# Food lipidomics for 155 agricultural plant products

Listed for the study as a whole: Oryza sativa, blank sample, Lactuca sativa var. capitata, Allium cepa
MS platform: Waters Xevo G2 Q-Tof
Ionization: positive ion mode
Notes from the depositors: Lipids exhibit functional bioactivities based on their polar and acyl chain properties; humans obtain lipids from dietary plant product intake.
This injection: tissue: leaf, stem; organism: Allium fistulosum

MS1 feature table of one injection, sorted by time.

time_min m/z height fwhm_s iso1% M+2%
8.66 706.662 6.0e2 6 - -
8.66 732.648 5.6e2 5 - -
8.66 665.596 5.2e2 3 - -
8.66 968.835 4.6e2 4 - -
8.67 746.685 9.3e2 3 - -
8.67 712.684 6.2e2 6 - -
8.67 968.851 5.2e2 7 - -
8.67 889.793 4.5e2 7 - -
8.67 894.545 4.5e2 5 - -
8.67 709.585 3.6e2 4 - -
8.69 688.487 7.8e2 5 - -
8.69 203.180 7.6e2 3 - -
8.69 714.513 7.3e2 7 - -
8.69 690.510 6.4e2 5 - -
8.69 931.768 5.6e2 4 - -
8.69 782.584 4.6e2 5 - -
8.69 888.762 4.3e2 4 - -
8.70 745.657 7.6e2 6 - -
8.70 732.675 7.3e2 3 - -
8.70 191.182 6.8e2 5 - -
8.70 803.735 6.2e2 4 - -
8.70 338.345 5.9e2 4 - -
8.70 707.651 4.2e2 5 - -
8.70 929.856 3.7e2 6 - -
8.70 582.619 3.5e2 3 - -
8.70 873.559 2.8e2 5 - -
8.72 795.500 5.9e2 5 - -
8.72 679.628 5.3e2 4 - -
8.72 720.737 4.5e2 5 - -
8.72 850.801 4.1e2 4 - -
8.72 758.586 4.0e2 3 - -
8.72 537.437 3.9e2 6 - -
8.72 1021.965 3.2e2 3 - -
8.72 371.320 2.6e2 6 - -
8.73 826.756 3.6e2 3 - -
8.73 383.333 2.8e2 5 - -
8.73 826.783 7.0e2 3 - -
8.73 716.513 5.4e2 2 - -
8.73 803.763 4.7e2 1 - -
8.73 993.878 4.6e2 1 - -
8.73 711.757 2.7e2 4 - -
8.73 693.704 8.0e2 2 - -
8.73 719.720 7.8e2 6 - -
8.73 966.810 7.2e2 4 - -
8.73 1041.697 7.1e2 3 - -
8.73 190.961 6.3e2 10 - -
8.73 746.660 4.3e2 1 - -
8.73 686.687 3.3e2 2 - -
8.74 721.732 5.0e2 5 - -
8.74 865.783 4.9e2 2 - -
8.74 338.344 4.2e2 2 - -
8.74 866.812 3.7e2 5 - -
8.74 171.152 3.0e2 2 - -
8.74 170.131 9.7e2 9 - -
8.74 970.880 5.8e2 2 65 -
8.74 938.823 5.1e2 2 - -
8.74 889.808 4.2e2 9 - -
8.74 241.208 3.4e2 2 - -
8.75 688.500 6.9e2 2 - -
8.75 1005.833 5.2e2 2 - -
8.75 782.561 5.2e2 3 - -
8.75 411.395 3.6e2 3 - -
8.75 199.172 2.8e2 5 - -
8.75 852.728 2.8e2 2 - -
8.75 991.853 9.9e2 4 62 75
8.75 938.853 5.5e2 2 - -
8.75 715.505 3.2e2 5 - -
8.76 693.719 3.8e2 2 - -
8.76 710.740 3.4e2 2 - -
8.76 914.818 3.4e2 2 - -
8.76 747.608 2.8e2 2 - -
8.76 968.833 6.7e2 1 - -
8.76 690.500 6.0e2 2 - -
8.76 712.488 5.2e2 2 36 -
8.76 279.157 3.9e2 6 - -
8.77 995.898 6.0e2 2 - -
8.77 993.862 4.2e2 2 - -
8.77 1055.688 2.8e2 5 - -
8.77 705.648 1.4e3 2 - -
8.77 686.664 5.6e2 2 - -
8.77 929.836 4.5e2 3 - -
8.77 788.750 4.1e2 2 - -
8.77 712.474 3.4e2 3 - -
8.77 149.933 1.1e3 13 - -
8.77 996.846 6.8e2 3 - -
8.77 688.488 6.0e2 3 - -
8.77 915.804 3.9e2 2 - -
8.77 691.506 3.5e2 2 - -
8.78 968.854 1.4e3 3 - -
8.78 931.774 4.4e2 3 86 -
8.78 750.710 4.1e2 3 - -
8.78 997.880 3.3e2 2 - -
8.78 940.840 3.0e2 7 - -
8.78 338.337 2.6e2 4 - -
8.78 695.465 5.1e2 2 - -
8.78 279.162 5.1e2 4 - -
8.78 892.807 4.9e2 1 - -
8.78 680.635 4.3e2 2 - -
8.78 782.578 3.3e2 2 - -
8.78 939.807 2.7e2 3 - -
8.79 874.796 4.4e2 2 - -
8.79 762.768 3.4e2 2 - -
8.79 788.734 3.4e2 4 - -
8.79 971.893 3.1e2 3 69 -
8.79 706.647 5.6e2 2 - -
8.79 689.501 4.3e2 3 - -
8.79 369.349 3.3e2 2 - -
8.79 873.577 2.8e2 2 - -
8.79 894.563 2.6e2 2 - -
8.79 427.379 2.6e2 6 - -
8.80 188.960 1.2e3 28 - -
8.80 1006.862 7.9e2 3 - -
8.80 764.789 6.4e2 4 - -
8.80 129.103 5.7e2 6 - -
8.80 1007.834 3.0e2 2 - -
8.80 1023.889 1.0e3 3 - -
8.80 996.889 5.0e2 1 - -
8.80 969.866 4.1e2 2 - -
8.80 893.541 3.8e2 6 - -
8.80 693.443 2.8e2 2 - -
8.80 679.619 1.1e3 6 55 -
8.80 953.818 6.9e2 3 - -
8.80 714.502 6.1e2 5 - -
8.80 891.810 5.4e2 3 - -
8.80 929.825 4.7e2 3 - -
8.80 171.149 3.3e2 4 - -
8.80 747.596 3.2e2 2 60 -
8.81 1025.872 1.0e3 4 - -
8.81 891.794 5.8e2 3 - -
8.81 171.142 3.9e2 2 - -
8.81 691.681 3.0e2 2 - -
8.81 712.490 3.0e2 2 - -
8.81 1065.876 2.8e2 3 - -
8.81 970.891 2.8e2 2 - -
8.81 279.153 2.6e2 3 - -
8.81 967.857 1.1e3 2 - -
8.81 792.740 7.5e2 1 - -
8.81 764.771 7.1e2 1 - -
8.81 649.586 6.1e2 2 - -
8.81 892.833 4.7e2 1 - -
8.81 931.782 3.2e2 2 - -
8.81 930.840 3.0e2 1 - -
8.82 170.130 1.3e3 5 - -
8.82 968.835 6.6e2 3 - -
8.82 207.162 4.6e2 4 - -
8.82 954.822 4.0e2 2 - -
8.82 722.730 3.5e2 2 - -
8.82 942.859 2.8e2 1 - -
8.82 838.776 2.7e2 2 - -
8.83 928.825 1.3e3 2 - -
8.83 545.523 8.0e2 2 - -
8.83 710.471 4.1e2 8 - -
8.83 737.770 3.2e2 3 - -
8.83 1022.890 1.2e3 3 - -
8.83 917.843 1.1e3 2 - -
8.83 1025.899 8.1e2 2 - -
8.83 167.035 5.0e2 1 - -
8.83 716.526 3.8e2 3 - -
8.83 680.635 2.7e2 3 - -
8.84 687.605 9.6e2 4 - -
8.84 706.620 8.4e2 2 - -
8.84 634.640 8.2e2 2 - -
8.84 994.832 5.2e2 2 - -
8.84 708.722 4.3e2 5 - -
8.84 892.808 4.1e2 2 - -
8.84 900.815 3.7e2 5 - -
8.84 916.823 3.4e2 2 - -
8.84 950.825 3.0e2 2 - -
8.84 691.696 9.8e2 3 26 -
8.84 1006.818 6.3e2 2 - -
8.84 914.808 5.1e2 2 - -
8.84 708.710 3.6e2 4 - -
8.84 709.738 3.3e2 4 - -
8.84 693.446 3.1e2 2 - -
8.84 759.556 2.9e2 2 - -
8.84 691.496 2.7e2 3 - -
8.84 369.345 6.9e2 2 - -
8.84 852.800 6.5e2 2 - -
8.84 720.722 5.0e2 4 - -
8.84 778.766 4.4e2 2 - -
8.84 882.773 2.9e2 4 - -
8.85 699.686 5.9e2 2 - -
8.85 836.711 3.6e2 3 - -
8.85 190.963 8.3e2 2 - -
8.85 792.748 8.2e2 4 - -
8.85 562.534 5.4e2 2 - -
8.85 700.665 3.3e2 2 - -
8.86 719.725 7.6e2 3 - -
8.86 671.452 5.5e2 2 - -
8.86 872.565 5.4e2 5 - -
8.86 967.819 3.9e2 1 - -
8.86 919.839 3.5e2 2 - -
8.86 966.802 8.8e2 2 - -
8.86 392.286 6.6e2 3 - -
8.86 719.734 5.9e2 7 - -
8.86 838.789 4.9e2 5 - -
8.86 746.663 3.6e2 2 - -
8.86 888.820 3.3e2 3 - -
8.86 649.579 3.2e2 7 - -
8.86 915.834 3.2e2 4 - -
8.86 719.462 3.0e2 6 - -
8.86 396.373 2.7e2 5 - -
8.87 737.761 1.1e3 1 - -
8.87 546.499 8.7e2 2 - -
8.87 687.618 6.3e2 2 - -
8.87 970.884 5.9e2 1 - -
8.87 279.158 3.7e2 8 - -
8.87 994.862 3.3e2 3 - -
8.87 547.509 3.3e2 1 - -
8.87 177.163 3.3e2 2 - -
8.87 425.414 2.8e2 2 - -
8.87 660.661 3.6e2 4 - -
8.87 978.851 2.7e2 3 - -
8.88 871.577 1.3e3 7 - -
8.88 536.436 7.7e2 11 - -
8.88 410.393 5.3e2 5 - -
8.88 760.675 4.0e2 6 - -
8.88 839.782 3.1e2 3 - -
8.88 917.824 1.4e3 7 - -
8.88 698.679 8.8e2 6 - -
8.88 188.955 8.2e2 7 - -
8.88 722.745 7.8e2 4 - -
8.88 914.825 6.9e2 3 74 -
8.88 167.035 4.5e2 5 - -
8.88 562.547 4.5e2 11 - -
8.88 563.533 4.2e2 3 - -
8.88 880.624 3.1e2 3 - -
8.88 410.375 3.0e2 5 - -
8.88 1010.928 2.8e2 7 - -
8.88 736.757 1.1e3 10 - -
8.88 688.492 8.2e2 4 - -
8.88 688.504 7.0e2 11 - -
8.88 688.609 6.2e2 1 - -
8.88 879.808 4.7e2 6 - -
8.88 118.089 4.2e2 2 - -
8.88 650.588 4.1e2 2 - -
8.88 695.471 3.4e2 2 - -
8.88 893.567 3.4e2 7 - -
8.89 737.749 1.1e3 6 28 -
8.89 634.655 7.4e2 7 - -
8.89 777.777 5.7e2 6 - -
8.89 881.759 5.7e2 3 - -
8.89 723.606 5.3e2 5 - -
8.89 171.152 4.8e2 2 - -
8.89 873.582 4.5e2 3 - -
8.89 705.715 3.2e2 5 - -
8.89 918.820 7.2e2 3 30 -
8.89 802.723 6.9e2 2 - -
8.89 904.836 6.1e2 10 - -
8.89 723.590 3.8e2 5 - -
8.89 129.104 3.6e2 2 - -
8.90 897.715 3.5e2 3 - -
8.90 219.214 3.0e2 8 - -
8.91 759.675 7.8e2 5 - -
8.91 689.500 4.1e2 7 - -
8.91 964.861 3.5e2 7 - -
8.91 732.669 2.8e2 4 - -
8.93 872.586 5.8e2 9 - -
8.93 692.519 5.3e2 7 - -
8.93 716.513 5.3e2 5 - -
8.93 1394.251 4.0e2 5 - -
8.93 285.260 3.9e2 6 - -
8.93 671.567 3.4e2 5 - -
8.95 953.830 1.2e3 6 - -
8.95 733.657 1.0e3 8 64 -
8.95 1369.234 6.3e2 7 30 29
8.95 392.283 5.4e2 10 - -
8.95 802.765 4.9e2 9 - -
8.95 680.614 4.3e2 10 - -
8.95 943.828 3.7e2 9 - -
8.95 713.560 3.7e2 7 - -
8.95 944.868 2.6e2 6 - -
8.97 149.023 1.3e3 11 - -
8.97 1342.214 1.2e3 6 71 -
8.97 838.784 7.5e2 4 45 -
8.97 169.137 4.4e2 5 - -
8.97 691.519 4.2e2 6 - -
8.97 783.503 4.2e2 6 - -
8.97 893.525 3.6e2 7 - -
8.97 735.687 3.5e2 9 - -
8.98 1369.261 8.3e2 6 - -
8.98 675.609 5.3e2 7 66 -
8.98 257.225 4.6e2 10 - -
8.98 1387.186 3.1e2 8 - -
8.98 693.438 2.8e2 9 - -
9.00 714.500 1.1e3 6 - -
9.00 1382.274 8.1e2 10 - -
9.00 190.959 7.9e2 5 - -
9.00 940.828 7.6e2 3 75 -
9.00 1381.249 7.0e2 7 - -
9.00 881.618 5.7e2 7 39 -
9.00 537.440 4.7e2 8 - -
9.00 979.858 4.7e2 7 - -
9.00 871.542 4.3e2 5 - -
9.00 177.165 4.1e2 13 - -
9.00 793.765 3.6e2 6 - -
9.00 784.531 2.6e2 10 - -
9.01 1382.240 1.1e3 6 - -
9.01 690.515 8.9e2 4 - -
9.01 207.159 2.8e2 8 - -
9.03 191.179 1.3e3 5 - -
9.03 217.197 8.7e2 6 - -
9.03 1022.881 7.4e2 5 72 -
9.03 205.194 5.9e2 8 - -
9.03 1397.308 4.5e2 5 - -
9.03 712.481 4.0e2 7 - -
9.03 118.085 3.7e2 5 - -
9.03 163.149 3.6e2 5 - -
9.03 727.586 3.5e2 7 - -
9.05 747.677 6.9e2 9 - -
9.05 299.273 6.3e2 6 - -
9.05 536.445 5.4e2 8 - -
9.07 203.179 1.1e3 7 - -
9.07 1395.252 9.8e2 8 135 -
9.07 285.258 6.8e2 3 - -
9.07 747.700 5.2e2 4 - -
9.07 890.828 4.5e2 9 - -
9.07 872.574 4.5e2 11 - -
9.07 864.795 4.4e2 10 - -
9.07 338.340 3.8e2 16 - -
9.07 1400.235 3.7e2 6 - -
9.07 748.683 9.3e2 9 - -
9.07 688.492 8.0e2 7 - -
9.07 711.593 5.3e2 8 - -
9.07 894.544 2.9e2 11 - -
9.07 710.465 2.8e2 8 - -
9.09 795.521 5.7e2 5 - -
9.10 758.570 4.9e2 11 - -
9.10 797.529 4.1e2 8 - -
9.10 716.518 3.7e2 9 - -
9.10 956.873 3.0e2 4 - -
9.10 949.782 2.8e2 4 - -
9.11 970.861 1.1e3 3 41 -
9.11 741.711 3.3e2 16 - -
9.11 665.591 2.6e2 6 - -
9.13 411.396 8.7e2 9 - -
9.13 738.710 3.1e2 6 - -
9.13 111.091 2.7e2 8 - -
9.13 536.438 5.5e2 7 - -
9.13 1095.950 3.1e2 5 - -
9.13 739.720 3.0e2 8 - -
9.14 893.533 3.3e2 15 - -
9.15 1070.733 1.4e3 6 33 -
9.15 190.959 6.8e2 10 - -
9.15 740.712 6.1e2 8 - -
9.15 1048.908 5.7e2 3 65 30
9.15 1108.930 4.5e2 8 - -
9.15 983.810 4.3e2 4 - -
9.15 747.734 3.6e2 7 - -
9.15 167.033 3.6e2 4 - -
9.15 1066.923 3.6e2 4 - -
9.15 1000.800 3.0e2 4 - -
9.17 871.796 5.7e2 5 - -
9.17 919.643 4.7e2 8 - -
9.18 872.580 6.0e2 7 - -
9.18 764.780 5.8e2 5 - -
9.18 919.663 3.6e2 6 - -
9.18 749.764 3.6e2 5 - -
9.18 748.763 3.4e2 4 - -
9.18 1109.971 3.2e2 6 - -
9.18 1094.964 3.0e2 6 - -
9.21 852.789 1.2e3 7 - -
9.21 998.785 7.4e2 5 52 -
9.21 1007.891 4.6e2 6 - -
9.21 853.805 4.6e2 6 - -
9.21 894.553 3.8e2 5 - -
9.21 976.837 2.7e2 5 - -
9.23 690.503 7.8e2 8 50 -
9.23 279.160 4.1e2 4 - -
9.23 1021.869 3.0e2 9 - -
9.24 594.619 6.0e2 3 - -
9.24 976.802 4.3e2 7 - -
9.24 975.808 3.6e2 5 - -
9.24 338.349 3.6e2 3 - -
9.24 1036.870 3.3e2 12 - -
9.25 1083.713 1.1e3 8 - -
9.25 1082.719 9.6e2 9 - -
9.25 997.793 9.3e2 5 88 -
9.25 611.656 8.5e2 6 - -
9.25 188.957 7.9e2 6 - -
9.25 612.654 6.4e2 3 - -
9.25 690.632 4.4e2 7 - -
9.25 677.641 4.5e2 7 - -
9.25 725.621 2.9e2 7 - -
9.27 714.505 8.8e2 18 - -
9.27 203.182 8.1e2 8 - -
9.27 219.212 5.3e2 9 - -
9.27 217.198 4.3e2 7 - -
9.27 761.701 4.1e2 6 - -
9.27 245.225 4.0e2 8 - -
9.27 689.467 3.0e2 6 - -
9.30 163.147 4.4e2 8 - -
9.30 285.260 4.2e2 12 - -
9.32 736.690 1.3e3 7 40 -
9.32 1374.259 1.2e3 5 - -
9.32 785.513 1.2e3 8 - -
9.32 1397.280 1.1e3 8 124 -
9.32 712.497 4.3e2 11 - -
9.32 257.228 3.4e2 11 - -
9.32 716.493 3.2e2 7 - -
